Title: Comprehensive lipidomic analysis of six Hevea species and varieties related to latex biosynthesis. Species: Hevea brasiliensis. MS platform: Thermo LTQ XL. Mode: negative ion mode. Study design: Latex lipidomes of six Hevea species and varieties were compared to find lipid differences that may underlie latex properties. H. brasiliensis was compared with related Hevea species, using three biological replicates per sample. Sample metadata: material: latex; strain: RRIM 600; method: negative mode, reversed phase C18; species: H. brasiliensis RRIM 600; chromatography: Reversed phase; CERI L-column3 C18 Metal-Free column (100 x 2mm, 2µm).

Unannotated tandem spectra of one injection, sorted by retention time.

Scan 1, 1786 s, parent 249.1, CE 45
114.8:79 116.1:88 122.3:78 129.3:84 137.8:76 144.9:82 147.1:85 153.5:75 159.7:80 183.7:72 196.4:75 246.3:100

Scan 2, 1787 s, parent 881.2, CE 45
104.4:20 114.2:24 116.6:22 117.6:23 148.1:22 161.4:26 162.9:27 173.3:21 223.8:25 229.7:25 355.4:25 469.2:23 506.4:28 819.5:28 875.3:22 881.2:100

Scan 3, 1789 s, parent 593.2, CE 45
116.3:24 125.0:21 129.6:20 149.9:20 178.2:20 185.0:19 199.1:20 202.3:19 230.4:20 250.8:16 291.3:20 306.8:17 341.9:21 370.0:19 391.7:20 393.2:20 393.6:16 524.2:21 593.2:100

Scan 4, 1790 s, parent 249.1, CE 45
130.5:40 138.0:38 144.3:39 159.4:38 177.2:35 196.0:36 249.2:100

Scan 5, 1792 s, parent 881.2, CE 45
100.4:25 101.4:24 104.7:22 109.7:28 111.4:26 127.4:25 145.0:24 162.7:29 171.4:30 192.4:28 200.7:25 277.0:28 436.1:28 444.4:26 494.0:29 620.3:28 728.0:26 881.2:100

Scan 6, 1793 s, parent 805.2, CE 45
139.2:23 147.6:28 184.4:24 185.5:27 204.4:25 339.0:26 358.2:26 360.2:30 377.8:22 407.0:28 534.9:23 805.2:100

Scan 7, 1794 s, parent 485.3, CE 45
107.9:17 117.2:16 128.7:14 128.7:19 156.0:17 156.1:14 162.0:14 182.5:16 211.7:16 246.2:17 260.5:17 298.7:15 404.5:16 485.3:100

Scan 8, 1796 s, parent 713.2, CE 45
100.6:10 100.7:10 106.5:11 108.5:12 137.0:11 165.1:11 217.3:12 235.0:12 256.0:11 398.4:12 410.2:11 507.9:11 521.6:16 542.5:13 568.0:12 656.2:12 669.2:40 670.2:14 695.7:11 713.2:100 713.5:11

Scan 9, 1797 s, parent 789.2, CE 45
114.5:10 117.2:10 142.1:10 157.5:10 186.2:10 212.5:10 238.1:10 248.0:12 251.9:10 252.7:10 308.9:10 323.3:11 340.1:11 391.7:11 393.6:11 400.7:10 403.3:11 463.1:12 531.0:10 540.6:10 715.6:11 789.2:100

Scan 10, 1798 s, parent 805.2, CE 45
104.5:30 104.9:32 135.9:32 195.8:35 210.8:33 261.0:30 283.8:35 410.7:24 480.9:32 578.5:30 597.7:30 685.2:28 805.2:100

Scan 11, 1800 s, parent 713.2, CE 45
114.3:13 115.3:16 127.8:12 144.8:12 150.0:13 175.5:12 207.0:15 259.7:12 336.1:15 341.6:13 353.0:11 466.4:17 515.0:11 669.2:28 670.2:15 713.2:100

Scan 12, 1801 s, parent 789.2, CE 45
101.5:14 102.1:11 103.7:10 122.7:12 123.1:13 133.4:12 136.5:11 163.7:14 172.6:12 173.0:15 211.9:12 245.3:13 272.6:13 316.3:13 385.1:12 389.7:13 389.8:13 390.1:14 455.6:13 589.2:12 789.2:100

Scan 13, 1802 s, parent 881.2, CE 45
125.2:23 235.0:21 238.1:23 240.7:22 246.8:24 262.5:24 295.6:20 302.9:26 322.3:22 338.6:22 346.6:24 413.0:21 468.1:24 525.0:22 580.1:19 686.5:24 717.7:27 881.2:100

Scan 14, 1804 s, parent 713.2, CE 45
100.5:24 116.3:24 117.5:22 137.4:24 142.9:31 199.1:21 234.1:21 270.1:26 327.6:20 454.8:22 580.6:23 669.2:38 713.2:100

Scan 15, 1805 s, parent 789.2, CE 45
139.5:11 144.4:10 151.6:11 174.1:10 190.0:12 255.4:10 276.4:11 350.7:11 355.3:10 361.7:10 422.8:12 426.8:11 769.1:14 789.2:100

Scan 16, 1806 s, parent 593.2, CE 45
102.3:23 115.6:21 125.4:22 128.7:22 138.0:23 193.8:23 220.1:26 246.3:23 312.8:30 317.0:21 405.1:25 436.8:21 593.2:100

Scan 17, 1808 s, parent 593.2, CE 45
108.3:23 115.1:24 125.3:23 126.7:27 178.7:33 180.7:32 182.3:23 230.4:20 239.1:21 271.6:22 276.1:25 399.5:27 420.4:24 593.2:100

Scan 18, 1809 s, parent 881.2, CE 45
111.4:17 141.1:19 196.5:21 337.5:25 341.5:17 345.4:19 349.0:18 367.7:25 544.2:20 551.2:21 663.9:18 845.1:22 876.8:19 881.2:100

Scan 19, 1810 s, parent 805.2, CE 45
139.2:27 144.3:26 152.8:27 153.5:31 156.0:25 167.1:24 182.1:26 257.1:26 317.1:26 380.0:26 414.1:28 468.7:27 516.8:27 533.2:29 537.1:29 558.4:27 565.5:28 756.3:32 805.2:100

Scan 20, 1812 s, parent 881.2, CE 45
107.9:16 142.7:16 147.9:20 152.8:17 191.0:16 198.4:16 262.8:19 334.2:17 352.1:18 370.1:18 405.1:18 493.2:18 527.1:20 590.9:24 679.0:21 694.6:18 774.1:19 881.2:100

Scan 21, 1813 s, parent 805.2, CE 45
110.6:22 132.9:24 134.0:24 175.8:28 209.3:23 312.4:26 319.6:25 390.4:26 490.7:21 495.2:23 544.9:26 601.2:22 805.2:100

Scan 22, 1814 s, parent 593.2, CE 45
118.2:23 119.0:21 139.3:25 144.2:23 147.6:23 165.1:25 177.5:27 222.7:21 305.9:30 365.6:22 387.6:25 470.2:23 505.5:27 593.2:100

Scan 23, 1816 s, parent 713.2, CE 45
128.8:15 129.5:13 130.5:15 133.6:14 137.0:15 144.0:13 152.2:13 158.1:15 290.7:17 483.4:15 669.2:51 713.2:100

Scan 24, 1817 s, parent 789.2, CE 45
102.9:9 147.0:10 148.1:13 166.4:10 168.2:9 175.8:11 223.8:9 237.8:9 240.1:9 241.2:9 272.1:10 282.8:9 339.9:9 429.6:9 602.7:9 789.2:100

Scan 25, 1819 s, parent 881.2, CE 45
119.3:23 127.6:23 130.3:22 149.1:26 163.0:21 190.3:27 227.5:25 248.3:22 275.3:30 369.5:22 380.8:23 409.5:21 435.0:21 656.0:22 783.3:24 881.2:100

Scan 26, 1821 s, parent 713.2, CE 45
100.8:13 101.9:12 132.7:13 136.7:12 137.7:13 146.5:11 224.3:11 224.4:10 284.5:12 307.7:12 354.9:14 379.1:14 390.8:11 406.0:12 421.7:12 467.5:14 517.2:12 669.2:21 713.2:100

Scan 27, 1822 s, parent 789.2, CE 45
110.5:10 112.8:11 114.8:11 116.6:10 122.8:11 123.6:11 124.9:10 181.2:10 212.2:10 226.2:11 261.6:10 281.7:11 296.7:10 302.0:12 302.9:9 332.7:10 465.4:10 604.1:13 631.5:11 715.5:13 750.6:9 789.2:100

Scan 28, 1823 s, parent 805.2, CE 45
105.6:39 109.7:33 116.4:36 121.3:37 149.8:37 156.3:33 166.3:43 184.3:42 187.9:35 209.1:35 212.2:38 213.4:33 320.4:41 423.7:39 449.4:35 672.0:40 805.2:100

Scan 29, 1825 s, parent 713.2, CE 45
114.9:18 121.6:17 134.7:16 138.3:16 148.3:15 169.2:28 174.8:18 192.3:15 206.9:19 211.3:15 230.8:17 268.7:17 307.3:17 317.7:20 381.3:16 532.7:15 546.9:15 619.1:16 624.4:17 669.2:47 685.3:18 713.2:100

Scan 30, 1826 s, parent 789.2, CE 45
107.7:11 110.9:12 113.5:11 128.6:11 157.6:12 249.3:10 295.0:10 310.3:9 353.5:10 381.9:12 459.8:11 475.7:10 487.9:11 545.3:11 639.0:10 699.0:9 789.2:100
